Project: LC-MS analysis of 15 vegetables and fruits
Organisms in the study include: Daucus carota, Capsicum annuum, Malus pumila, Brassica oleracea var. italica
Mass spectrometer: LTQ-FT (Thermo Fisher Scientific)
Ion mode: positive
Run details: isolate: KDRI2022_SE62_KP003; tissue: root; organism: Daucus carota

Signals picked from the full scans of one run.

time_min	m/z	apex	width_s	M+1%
93.36	474.378	2.3e5	37	31
94.55	522.355	1.1e6	74	29
95.08	326.211	6.7e4	23	25
95.82	285.185	1.5e6	24	21
95.82	527.352	3.3e5	22	35
95.82	243.174	2.9e5	24	16
95.82	485.341	1.2e5	22	37
95.82	871.549	9.8e4	18	62
95.82	568.378	9.8e4	22	-
95.82	467.330	9.6e4	22	38
95.82	839.637	9.3e4	22	59
95.82	628.399	9.0e4	22	39
95.82	769.517	8.0e4	18	-
95.82	811.530	7.9e4	18	67
95.82	587.372	7.7e4	18	47
96.64	463.282	1.1e5	202	-
97.13	450.285	1.2e5	22	27
97.19	478.317	7.3e4	22	26
97.82	403.232	8.7e4	22	23
97.95	327.271	1.9e5	839	-
98.38	324.289	1.1e5	25	21
99.47	445.120	1.8e5	23	42
99.63	471.362	1.8e5	24	38
99.68	268.206	6.6e5	24	20
99.68	666.603	5.2e5	24	55
99.68	643.587	2.4e5	28	52
99.68	663.454	1.6e5	176	45
99.68	653.576	1.5e5	24	50
99.68	309.232	1.3e5	24	27
99.68	937.862	1.3e5	21	82
99.68	639.555	1.2e5	32	-
99.68	640.563	1.1e5	21	66
99.68	697.536	1.1e5	17	46
99.68	512.388	7.5e4	17	36
99.75	282.279	1.7e5	36	18
100.08	649.559	1.0e5	19	51
100.29	328.285	1.2e5	41	21
100.29	708.513	7.9e4	72	-
100.35	680.481	1.2e5	188	44
101.33	280.263	1.1e5	17	-
101.33	592.549	7.0e4	17	50
101.75	336.326	9.6e4	18	21
101.83	610.185	4.0e5	76	56
102.75	554.176	2.9e5	15	48
102.75	519.139	2.0e5	12	-
102.75	520.140	1.2e5	12	-
102.75	371.101	1.2e5	15	-
102.75	684.203	8.3e4	93	-
102.75	521.138	7.0e4	12	-
102.80	666.604	5.9e5	76	55
102.80	937.863	2.8e5	15	82
102.80	643.588	2.7e5	100	60
102.80	653.573	2.4e5	21	52
102.80	352.321	1.2e5	21	25
102.80	1250.153	7.6e4	18	105
103.69	600.415	1.4e5	15	45
103.91	924.273	8.2e4	38	90
